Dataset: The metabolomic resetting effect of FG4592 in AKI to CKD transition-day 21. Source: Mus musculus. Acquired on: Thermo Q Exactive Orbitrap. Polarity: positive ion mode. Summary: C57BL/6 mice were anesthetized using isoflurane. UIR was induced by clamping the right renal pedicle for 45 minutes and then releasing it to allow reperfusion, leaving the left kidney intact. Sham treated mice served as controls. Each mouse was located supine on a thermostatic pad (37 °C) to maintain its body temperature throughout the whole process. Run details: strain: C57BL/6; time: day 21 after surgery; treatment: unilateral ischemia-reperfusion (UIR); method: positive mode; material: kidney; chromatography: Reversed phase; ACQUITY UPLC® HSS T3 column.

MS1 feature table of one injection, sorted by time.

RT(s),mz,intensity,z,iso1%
493,172.1,1.2e6,1,22
493,210.1,6.6e5,-,-
493,194.1,5.0e5,-,-
494,172.1,2.5e6,1,10
494,170.1,2.0e6,-,-
494,188.1,1.0e6,1,11
494,102.1,1.0e6,-,-
494,142.1,6.5e5,-,-
494,144.1,5.1e5,-,-
494,233.2,4.8e5,-,-
494,223.1,4.2e5,-,-
494,152.1,2.5e5,-,-
496,116.1,1.8e6,-,-
496,170.1,9.2e5,-,-
496,260.2,5.2e5,-,-
496,146.1,3.9e5,-,-
496,132.1,3.7e5,-,-
496,84.1,3.3e5,-,-
496,160.1,3.1e5,-,-
498,205.1,2.0e6,1,12
498,361.1,1.0e6,-,-
498,139.0,9.1e5,1,7
498,332.9,6.4e5,-,-
498,296.0,3.9e5,-,-
498,294.0,3.2e5,-,-
498,281.2,3.2e5,-,-
498,133.1,2.5e5,-,-
498,225.1,2.4e5,-,-
498,167.1,2.3e5,-,-
498,211.1,2.2e5,-,-
499,102.0,2.2e6,1,5
499,111.0,2.1e6,-,-
499,123.1,1.3e6,-,-
499,167.0,1.1e6,1,16
499,144.1,8.7e5,-,-
499,122.5,8.2e5,-,-
499,90.5,6.7e5,-,-
499,144.1,5.9e5,-,-
499,146.1,5.5e5,-,-
499,199.2,4.9e5,-,-
499,99.5,4.3e5,-,-
499,98.0,3.9e5,-,-
499,192.1,3.0e5,-,-
499,208.0,2.8e5,-,-
499,126.0,2.8e5,-,-
499,81.5,2.1e5,-,-
499,102.5,2.0e5,-,-
501,139.0,1.1e6,1,6
501,301.1,1.1e6,-,-
501,114.1,8.5e5,1,10
501,224.1,4.9e5,1,20
501,114.1,4.2e5,-,-
502,171.1,1.8e6,-,-
502,195.1,4.9e5,-,-
502,157.0,2.8e5,-,-
504,194.1,1.7e6,1,7
504,107.1,5.1e5,-,-
504,100.1,2.5e5,-,-
504,154.1,2.0e5,-,-
505,113.0,1.5e6,-,-
505,237.2,2.1e5,-,-
507,211.1,4.1e5,-,-
508,123.1,1.2e6,-,-
508,301.1,1.0e6,-,-
508,224.1,7.4e5,1,13
508,146.1,4.3e5,1,17
508,216.1,2.0e5,-,-
510,102.1,1.9e6,1,6
510,608.4,9.5e5,-,-
510,144.1,9.2e5,1,9
510,111.1,5.0e5,-,-
510,174.1,3.7e5,-,-
510,206.1,2.4e5,-,-
510,125.1,2.2e5,-,-
510,117.1,2.0e5,-,-
511,156.0,4.7e5,1,18
511,90.5,2.8e5,-,-
511,136.1,2.6e5,-,-
511,99.5,2.2e5,-,-
513,357.2,2.3e6,-,-
513,171.1,2.0e6,-,-
513,104.1,1.2e6,1,9
513,200.0,1.1e6,-,-
513,357.7,7.7e5,-,-
513,144.1,5.5e5,-,-
513,151.1,5.4e5,-,-
513,132.1,4.3e5,-,-
513,186.1,3.9e5,-,-
513,84.1,3.6e5,-,-
513,112.0,3.4e5,-,-
513,171.1,3.3e5,-,-
513,154.0,3.0e5,-,-
513,230.1,2.2e5,-,-
513,263.1,2.2e5,-,-
515,123.1,1.3e6,-,-
515,204.1,1.0e6,-,-
515,158.1,9.7e5,-,-
515,192.1,2.8e5,-,-
515,206.1,2.4e5,-,-
515,110.5,2.4e5,-,-
